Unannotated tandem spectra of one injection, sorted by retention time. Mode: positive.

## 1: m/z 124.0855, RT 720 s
very strong (over 70%): 124.0847
weak (up to 10%): 97.0812 / 103.0894 / 115.9619 / 83.0588 / 102.9535 / 108.0555 / 116.9730

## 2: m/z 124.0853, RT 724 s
very strong (over 70%): 124.0853
weak (up to 10%): 96.1340 / 97.0700 / 116.9705 / 84.9568 / 115.9642 / 83.0588

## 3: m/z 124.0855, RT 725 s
very strong (over 70%): 124.0850
weak (up to 10%): 115.9640 / 83.0583 / 102.9421 / 84.0801

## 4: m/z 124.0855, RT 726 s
very strong (over 70%): 124.0855
weak (up to 10%): 83.0602 / 120.9278

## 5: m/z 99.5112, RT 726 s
very strong (over 70%): 97.0088 / 99.5108
medium (10 to 30%): 88.5182

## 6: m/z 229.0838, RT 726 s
very strong (over 70%): 229.0807
medium (10 to 30%): 175.0392 / 187.0357 / 175.0201 / 211.0727 / 163.9621 / 151.0341 / 171.0359 / 186.9692 / 203.1081 / 201.0514 / 187.9665 / 188.1230
weak (up to 10%): 95.0603 / 213.0872 / 156.9798 / 184.8829 / 187.0664 / 108.0414 / 131.0463 / 202.9767 / 203.1505 / 118.9642 / 147.0474 / 160.0381 / 173.0026 / 200.9787 / 155.0796

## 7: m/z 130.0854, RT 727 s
very strong (over 70%): 130.0884
strong (30 to 70%): 111.0198 / 120.0243 / 87.0533 / 97.0094
medium (10 to 30%): 118.0251 / 87.9932 / 84.0821 / 118.9647 / 115.9621
weak (up to 10%): 119.8908

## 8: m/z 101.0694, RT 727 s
very strong (over 70%): 101.0693
medium (10 to 30%): 98.0054
weak (up to 10%): 97.0089

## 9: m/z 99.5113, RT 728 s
very strong (over 70%): 97.0096
medium (10 to 30%): 93.0012 / 76.9322 / 92.9489

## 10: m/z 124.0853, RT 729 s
very strong (over 70%): 124.0850
weak (up to 10%): 115.9619

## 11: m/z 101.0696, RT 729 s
very strong (over 70%): 101.0691
weak (up to 10%): 89.0034 / 97.0254

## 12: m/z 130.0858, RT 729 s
very strong (over 70%): 130.0868
strong (30 to 70%): 106.0119 / 118.0222 / 111.0071 / 100.0100 / 118.9982
medium (10 to 30%): 87.0907 / 102.9554 / 112.0758 / 118.9686

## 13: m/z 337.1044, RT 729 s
very strong (over 70%): 337.1081
medium (10 to 30%): 329.8781 / 279.3149 / 313.8698 / 312.9022 / 306.8661 / 308.8228 / 295.8642 / 249.8874
weak (up to 10%): 310.8369 / 184.8880 / 314.8699 / 335.1233 / 197.0970

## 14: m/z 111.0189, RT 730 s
very strong (over 70%): 97.0082
strong (30 to 70%): 88.0038 / 106.0145 / 111.0201
medium (10 to 30%): 109.0195 / 98.0072 / 107.0110
weak (up to 10%): 99.0064 / 101.0112 / 93.1066 / 99.9977 / 103.9414

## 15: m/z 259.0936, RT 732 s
very strong (over 70%): 259.0962
medium (10 to 30%): 217.0141 / 205.0462
weak (up to 10%): 149.0719 / 229.0493 / 153.0669 / 252.9473 / 173.0202 / 168.0527 / 117.9611 / 235.8803 / 227.0659 / 160.0896 / 160.1104 / 230.0500 / 185.0866 / 189.0588 / 251.9041 / 193.9765 / 201.0546 / 208.9106 / 127.0935 / 190.1104 / 193.0466 / 202.1198 / 217.0453 / 230.8800 / 243.0503

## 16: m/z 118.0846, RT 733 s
very strong (over 70%): 118.0841
medium (10 to 30%): 116.9714 / 117.9564
weak (up to 10%): 117.0610 / 117.0730 / 117.9736 / 118.1233 / 118.0622

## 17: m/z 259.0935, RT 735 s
very strong (over 70%): 259.0954
medium (10 to 30%): 217.0477 / 229.0428 / 243.0688 / 227.0671 / 235.8991
weak (up to 10%): 188.9953 / 189.0544 / 205.0475 / 253.9032 / 232.1665 / 248.8951 / 160.0928 / 235.8734 / 244.0760 / 117.9561 / 213.0525 / 228.8845 / 240.2654 / 234.8950 / 237.8940 / 226.0574 / 252.9072 / 231.8715 / 217.1732 / 220.8646

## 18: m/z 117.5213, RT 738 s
very strong (over 70%): 75.0555

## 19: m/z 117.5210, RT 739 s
very strong (over 70%): 94.9419

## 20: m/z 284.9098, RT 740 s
very strong (over 70%): 261.8942
strong (30 to 70%): 279.9031 / 215.8796
medium (10 to 30%): 233.8980 / 192.8767 / 251.9169 / 228.8908 / 238.8741 / 263.8917 / 284.9088 / 279.9446 / 240.8838 / 259.8927 / 251.8933 / 283.1982 / 185.0719 / 217.9111 / 242.2394 / 252.9081 / 253.2624 / 229.8950 / 234.8987 / 253.9009 / 260.0542 / 258.8877 / 90.9770 / 243.1394
weak (up to 10%): 132.0317

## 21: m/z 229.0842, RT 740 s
very strong (over 70%): 229.0872
medium (10 to 30%): 175.0356 / 163.9633 / 187.0389
weak (up to 10%): 201.0930 / 213.0536 / 109.0459 / 168.0528 / 196.1045 / 186.0506 / 131.0446 / 159.0416 / 181.9774 / 211.1649 / 171.0820 / 187.0157 / 158.0700

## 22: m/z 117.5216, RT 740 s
very strong (over 70%): 107.0162
strong (30 to 70%): 112.9548 / 76.9277

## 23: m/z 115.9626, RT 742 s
very strong (over 70%): 115.9637
medium (10 to 30%): 74.9370

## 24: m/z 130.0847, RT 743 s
very strong (over 70%): 130.0853
strong (30 to 70%): 97.0093 / 88.0687 / 118.9648 / 87.0924 / 86.0950 / 102.0753 / 97.9519 / 106.0127

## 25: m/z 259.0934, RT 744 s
very strong (over 70%): 259.0950
medium (10 to 30%): 192.9796 / 234.8881 / 217.1239 / 229.0459 / 216.0492 / 90.9761 / 186.1053
weak (up to 10%): 163.0949 / 218.0986 / 201.1167 / 251.8696 / 217.0632 / 167.1025 / 171.9918 / 139.0835 / 143.0842 / 174.1021 / 181.0582 / 253.9055 / 175.0742 / 160.0506 / 177.0621 / 204.1096 / 243.0665 / 228.8894 / 205.0510 / 257.1751

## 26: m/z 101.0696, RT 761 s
very strong (over 70%): 101.0694
weak (up to 10%): 98.0078 / 89.0009

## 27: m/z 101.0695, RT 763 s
very strong (over 70%): 101.0692
medium (10 to 30%): 98.0063
weak (up to 10%): 89.0001

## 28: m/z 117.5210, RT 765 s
very strong (over 70%): 94.9406
strong (30 to 70%): 98.9165

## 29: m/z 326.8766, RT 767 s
very strong (over 70%): 261.8954
strong (30 to 70%): 233.8960 / 279.9036
medium (10 to 30%): 263.8859 / 251.9060 / 284.9077 / 220.8684 / 302.9194 / 256.8874 / 90.9645 / 116.9735 / 281.8988 / 203.0349 / 152.0164 / 241.0463 / 325.1291 / 160.9095 / 233.8738 / 230.8860 / 270.0936 / 269.0878
weak (up to 10%): 235.9140 / 271.1004 / 192.8720 / 304.8898 / 240.8741 / 284.7051 / 190.8991

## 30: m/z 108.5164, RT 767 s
very strong (over 70%): 98.0028
strong (30 to 70%): 106.0095

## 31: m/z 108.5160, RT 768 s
very strong (over 70%): 106.0160 / 89.0012

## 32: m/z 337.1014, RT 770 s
very strong (over 70%): 337.1018
medium (10 to 30%): 168.1531 / 327.7469 / 126.1059 / 208.9710 / 161.1010 / 185.9431 / 227.0951 / 217.1240
weak (up to 10%): 295.1104 / 237.1364 / 302.8028 / 308.8749 / 329.8799 / 291.9887 / 334.9816 / 288.8513 / 151.0680 / 208.9093 / 313.8677 / 335.2584 / 242.8387

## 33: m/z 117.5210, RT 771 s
very strong (over 70%): 112.9371

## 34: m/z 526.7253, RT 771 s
very strong (over 70%): 190.8994
medium (10 to 30%): 190.8728 / 184.8924 / 452.7260 / 410.7639
weak (up to 10%): 188.0620 / 288.8179 / 525.1821 / 192.0516 / 361.0410 / 524.4789 / 216.9125 / 376.9138 / 245.8868 / 300.9680 / 158.9574 / 395.9658 / 174.9594 / 208.9079 / 523.3739 / 523.6019 / 368.7678 / 450.7130 / 452.8091 / 252.8755 / 288.8625 / 357.1883 / 208.8929

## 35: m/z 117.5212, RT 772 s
very strong (over 70%): 94.9423
strong (30 to 70%): 104.9373 / 92.0442 / 76.9313

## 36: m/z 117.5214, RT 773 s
very strong (over 70%): 106.9492 / 99.0631

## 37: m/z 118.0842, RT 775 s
very strong (over 70%): 118.0854
medium (10 to 30%): 76.9335

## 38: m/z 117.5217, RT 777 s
very strong (over 70%): 97.0891
strong (30 to 70%): 94.9427

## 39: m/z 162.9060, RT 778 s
very strong (over 70%): 123.0969 / 117.9566 / 119.0594 / 117.0557 / 117.9794 / 118.9621 / 137.0851
strong (30 to 70%): 143.9564 / 140.0824 / 126.9637 / 147.0816

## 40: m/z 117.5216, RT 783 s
very strong (over 70%): 115.9614 / 94.9447

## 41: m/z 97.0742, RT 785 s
very strong (over 70%): 97.0743
medium (10 to 30%): 96.0590
weak (up to 10%): 96.0422

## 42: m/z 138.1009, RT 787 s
very strong (over 70%): 138.1009
medium (10 to 30%): 98.0584 / 110.0704 / 116.9574 / 113.9624
weak (up to 10%): 80.9475

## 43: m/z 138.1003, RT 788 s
very strong (over 70%): 138.1006
medium (10 to 30%): 122.0715
weak (up to 10%): 110.0618 / 114.9510 / 116.9744 / 121.0714

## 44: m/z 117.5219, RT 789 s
very strong (over 70%): 76.9322 / 93.9439 / 94.9411

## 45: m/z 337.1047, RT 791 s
very strong (over 70%): 337.1014
medium (10 to 30%): 267.0597 / 289.9975 / 293.1147
weak (up to 10%): 102.0935 / 167.0132 / 293.9834 / 124.0752 / 199.0333 / 140.0693 / 133.0742 / 204.8898 / 177.1544 / 162.9755 / 252.8787 / 335.1020 / 309.8502

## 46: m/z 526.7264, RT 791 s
very strong (over 70%): 190.9012
medium (10 to 30%): 189.0728 / 206.8729 / 208.9084 / 191.9023 / 284.8117 / 184.8884
weak (up to 10%): 363.0724 / 372.9644 / 192.9003 / 133.9995 / 220.0858 / 80.9452 / 162.9965 / 342.7738 / 523.5953 / 344.7621 / 438.7683 / 190.8599 / 341.0145 / 360.9221 / 444.7715 / 153.9852 / 450.7285 / 269.8940 / 334.8244 / 339.0593 / 356.8150

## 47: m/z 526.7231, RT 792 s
very strong (over 70%): 190.8993
strong (30 to 70%): 191.8981 / 208.9152
medium (10 to 30%): 297.2876 / 524.6073 / 248.8646 / 260.0146 / 494.2569 / 464.7966 / 523.5996
weak (up to 10%): 188.9055 / 360.7784 / 524.4418 / 489.9815 / 184.8898 / 442.9888 / 482.7735 / 209.9070 / 352.8102 / 478.1637 / 356.1459 / 464.6794 / 489.7273 / 202.8932 / 308.8370 / 465.6894 / 259.8853 / 300.9437

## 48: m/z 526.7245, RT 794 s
very strong (over 70%): 190.8984
strong (30 to 70%): 208.9073
medium (10 to 30%): 191.9037 / 184.8938 / 280.8705
weak (up to 10%): 218.9220 / 240.9810 / 360.7547 / 317.0119 / 284.8606 / 501.7261 / 220.8637 / 342.8555 / 358.9494 / 400.8075 / 332.1235 / 239.8502 / 256.8500 / 305.0210 / 190.8451 / 284.8051 / 509.3937 / 524.6344 / 362.7879 / 454.0281 / 486.9827 / 509.1369 / 505.9324

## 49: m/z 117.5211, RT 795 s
very strong (over 70%): 94.9409

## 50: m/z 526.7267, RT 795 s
very strong (over 70%): 190.9006
medium (10 to 30%): 208.9094 / 188.9087 / 184.8865 / 191.9019 / 80.9476 / 284.8301 / 275.0604 / 210.9086 / 343.7823 / 165.0488 / 175.0393
weak (up to 10%): 342.7717 / 524.8430 / 180.0803 / 192.9093 / 240.8912 / 444.7203 / 150.0639 / 442.1389 / 479.9754 / 524.3169 / 318.7755 / 244.8356 / 341.9868 / 367.2049 / 464.9754 / 466.6711

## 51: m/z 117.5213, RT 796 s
very strong (over 70%): 94.9419 / 76.9271

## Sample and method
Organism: Citrus sinensis
Instrument: maXis 4G
Preparation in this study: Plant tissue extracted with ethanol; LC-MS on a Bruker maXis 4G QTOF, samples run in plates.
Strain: Temple
Hlb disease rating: 3
Material: Leaf
Genotype: rootstock: Cleopatra Mandarin
Dataset: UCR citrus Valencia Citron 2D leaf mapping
